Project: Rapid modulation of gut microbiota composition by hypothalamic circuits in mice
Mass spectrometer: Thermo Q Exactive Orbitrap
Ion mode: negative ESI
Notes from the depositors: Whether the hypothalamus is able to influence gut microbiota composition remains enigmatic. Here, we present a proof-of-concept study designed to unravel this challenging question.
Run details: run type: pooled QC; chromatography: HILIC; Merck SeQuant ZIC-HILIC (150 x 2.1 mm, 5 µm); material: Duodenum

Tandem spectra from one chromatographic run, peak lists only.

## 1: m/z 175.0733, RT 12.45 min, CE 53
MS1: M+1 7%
63.973 / 54
87.009 / 87
88.041 / 999
101.073 / 68
145.063 / 448
175.074 / 106

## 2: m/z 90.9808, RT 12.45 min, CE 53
61.694 / 830
74.756 / 784
77.845 / 762
88.949 / 999

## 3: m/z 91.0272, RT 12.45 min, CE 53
51.339 / 870
52.322 / 803
55.260 / 682
56.371 / 783
58.707 / 754
58.723 / 777
61.888 / 767
63.160 / 999
83.972 / 884
85.024 / 789

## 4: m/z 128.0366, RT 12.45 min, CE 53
50.497 / 422
86.170 / 523
92.368 / 501
128.037 / 999

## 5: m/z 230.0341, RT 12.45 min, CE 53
59.014 / 66
68.996 / 999
69.999 / 365
79.958 / 122
80.966 / 886
84.905 / 71
91.990 / 79
112.987 / 220
113.990 / 80
130.853 / 79
210.757 / 63
224.824 / 71
230.034 / 168

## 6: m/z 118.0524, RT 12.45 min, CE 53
50.900 / 543
69.888 / 592
72.009 / 610
74.025 / 999
91.988 / 570
91.994 / 741

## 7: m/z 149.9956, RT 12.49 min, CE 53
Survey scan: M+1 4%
86.952 / 640
91.989 / 967
99.947 / 665
149.996 / 999

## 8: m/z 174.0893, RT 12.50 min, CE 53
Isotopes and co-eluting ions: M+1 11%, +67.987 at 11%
52.981 / 68
61.989 / 105
91.991 / 143
131.084 / 999

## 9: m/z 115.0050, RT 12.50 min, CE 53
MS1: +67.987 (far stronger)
51.524 / 372
52.776 / 441
58.329 / 341
71.014 / 430
72.613 / 379
84.317 / 430
91.990 / 999
100.467 / 500
101.720 / 436
107.989 / 469

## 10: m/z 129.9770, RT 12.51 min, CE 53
51.009 / 95
61.988 / 999
88.041 / 134
91.994 / 159

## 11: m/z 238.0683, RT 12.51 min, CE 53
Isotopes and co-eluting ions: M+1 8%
61.988 / 999
65.884 / 52
118.124 / 64
163.053 / 54
198.202 / 54

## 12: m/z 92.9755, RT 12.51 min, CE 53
56.976 / 999
64.056 / 896

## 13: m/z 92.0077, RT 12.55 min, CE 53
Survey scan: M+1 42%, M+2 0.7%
52.386 / 766
69.147 / 859
74.778 / 999

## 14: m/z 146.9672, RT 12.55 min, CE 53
51.695 / 31
51.879 / 29
61.988 / 999
78.237 / 31
113.174 / 39
124.577 / 33
135.909 / 33

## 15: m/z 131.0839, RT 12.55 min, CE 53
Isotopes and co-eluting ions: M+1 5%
54.974 / 102
56.918 / 117
73.954 / 132
76.078 / 130
85.067 / 134
86.941 / 172
91.991 / 244
131.084 / 999

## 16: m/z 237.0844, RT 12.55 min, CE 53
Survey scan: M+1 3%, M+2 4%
51.894 / 21
61.988 / 999
80.099 / 24

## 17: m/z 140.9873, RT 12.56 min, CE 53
54.200 / 489
54.996 / 437
76.121 / 519
91.993 / 999
96.139 / 576
97.073 / 588
121.262 / 571

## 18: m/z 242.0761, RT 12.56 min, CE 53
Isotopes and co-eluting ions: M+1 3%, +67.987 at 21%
52.865 / 68
61.989 / 123
72.267 / 77
76.229 / 83
76.747 / 82
99.779 / 95
131.084 / 999
139.467 / 86
203.637 / 91

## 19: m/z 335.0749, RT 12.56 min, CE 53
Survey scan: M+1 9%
78.960 / 999
91.990 / 203
171.008 / 88
269.217 / 117

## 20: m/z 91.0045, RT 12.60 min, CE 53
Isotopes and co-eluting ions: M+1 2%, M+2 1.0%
54.144 / 821
79.637 / 896
83.483 / 999

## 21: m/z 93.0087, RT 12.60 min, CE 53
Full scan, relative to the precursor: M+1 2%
51.997 / 335
65.015 / 621
90.060 / 393
93.010 / 999

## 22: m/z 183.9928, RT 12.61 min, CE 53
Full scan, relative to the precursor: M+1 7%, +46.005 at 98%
53.067 / 58
68.996 / 999
69.999 / 399
91.992 / 101
112.987 / 112
113.990 / 207

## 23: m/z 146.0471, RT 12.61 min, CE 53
51.326 / 437
51.558 / 645
59.024 / 448
72.869 / 552
81.557 / 558
102.057 / 999
115.286 / 556

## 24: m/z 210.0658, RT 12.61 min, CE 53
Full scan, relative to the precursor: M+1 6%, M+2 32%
69.910 / 147
71.059 / 139
91.990 / 205
131.084 / 999
139.826 / 155
174.092 / 199

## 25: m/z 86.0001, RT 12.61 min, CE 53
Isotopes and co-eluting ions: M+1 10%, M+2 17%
51.899 / 131
54.362 / 119
61.575 / 130
82.784 / 145
86.000 / 999

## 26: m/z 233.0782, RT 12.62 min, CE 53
58.028 / 399
69.923 / 474
73.041 / 872
88.041 / 621
91.989 / 999
91.994 / 824
98.902 / 453
99.927 / 660
196.102 / 474

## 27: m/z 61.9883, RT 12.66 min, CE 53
61.988 / 999

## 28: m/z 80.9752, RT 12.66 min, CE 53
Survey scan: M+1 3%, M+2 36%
50.135 / 782
50.944 / 771
78.895 / 999

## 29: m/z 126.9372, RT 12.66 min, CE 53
82.947 / 999
86.055 / 74
91.990 / 166

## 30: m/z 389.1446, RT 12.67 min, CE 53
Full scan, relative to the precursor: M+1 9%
69.083 / 20
78.959 / 999
91.991 / 25
140.013 / 68
214.050 / 62

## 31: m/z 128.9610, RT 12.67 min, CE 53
52.275 / 173
55.520 / 164
65.228 / 190
84.944 / 999
109.763 / 227

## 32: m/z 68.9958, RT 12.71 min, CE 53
55.383 / 999

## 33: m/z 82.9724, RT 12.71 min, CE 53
51.813 / 800
76.729 / 999
80.765 / 950

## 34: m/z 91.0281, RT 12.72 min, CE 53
57.324 / 816
66.905 / 999

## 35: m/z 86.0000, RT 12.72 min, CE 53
59.976 / 874
66.750 / 993
66.935 / 999

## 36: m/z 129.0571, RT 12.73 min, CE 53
84.944 / 999
88.950 / 176
91.992 / 236
102.106 / 153

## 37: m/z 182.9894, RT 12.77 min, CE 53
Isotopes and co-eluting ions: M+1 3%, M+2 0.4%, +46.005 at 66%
68.996 / 999
112.987 / 271

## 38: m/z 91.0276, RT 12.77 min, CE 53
57.281 / 810
57.862 / 799
65.795 / 999
69.891 / 933
71.119 / 884

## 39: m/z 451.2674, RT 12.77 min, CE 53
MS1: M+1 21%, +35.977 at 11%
78.959 / 999
81.046 / 35
93.047 / 39
110.074 / 65
129.105 / 24
140.013 / 89
149.859 / 21
154.064 / 25
165.105 / 24
214.050 / 24
233.864 / 21
312.303 / 21
427.822 / 26
451.268 / 75

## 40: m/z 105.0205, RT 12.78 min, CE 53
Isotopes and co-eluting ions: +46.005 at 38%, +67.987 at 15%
59.014 / 999
91.990 / 598
97.889 / 133
100.924 / 138
105.020 / 205

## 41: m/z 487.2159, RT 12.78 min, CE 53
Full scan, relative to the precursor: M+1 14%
73.041 / 549
73.984 / 273
88.041 / 706
91.991 / 429
157.168 / 233
159.044 / 248
272.271 / 257
332.126 / 284
379.817 / 313
471.956 / 306
487.218 / 999

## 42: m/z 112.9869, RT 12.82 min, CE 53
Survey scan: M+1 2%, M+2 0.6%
68.996 / 999
112.987 / 41

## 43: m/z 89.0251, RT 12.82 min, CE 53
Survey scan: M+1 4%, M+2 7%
50.654 / 15
51.530 / 17
53.513 / 14
56.530 / 15
60.086 / 17
71.014 / 25
74.219 / 22
89.025 / 999

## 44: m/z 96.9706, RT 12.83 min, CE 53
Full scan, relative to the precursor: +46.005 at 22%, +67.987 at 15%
78.959 / 999
96.971 / 86

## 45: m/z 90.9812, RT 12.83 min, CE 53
53.464 / 686
54.991 / 756
59.740 / 730
69.416 / 999
73.641 / 821

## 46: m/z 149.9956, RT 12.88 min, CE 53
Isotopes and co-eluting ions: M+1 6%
87.114 / 462
91.035 / 484
106.006 / 489
149.996 / 999

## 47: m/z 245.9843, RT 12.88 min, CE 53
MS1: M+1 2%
61.988 / 999
68.996 / 21
134.867 / 21

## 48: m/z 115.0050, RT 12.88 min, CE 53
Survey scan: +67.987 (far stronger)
52.197 / 932
62.619 / 835
63.260 / 889
64.252 / 906
94.631 / 999

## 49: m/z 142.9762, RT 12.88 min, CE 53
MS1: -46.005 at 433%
78.959 / 999
91.989 / 39
91.994 / 45
96.971 / 204

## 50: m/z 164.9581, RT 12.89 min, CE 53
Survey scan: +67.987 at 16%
75.009 / 71
78.959 / 999
91.989 / 68
93.998 / 59
96.971 / 231
151.930 / 55

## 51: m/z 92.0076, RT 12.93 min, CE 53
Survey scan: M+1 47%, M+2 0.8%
62.658 / 810
66.039 / 823
77.017 / 999
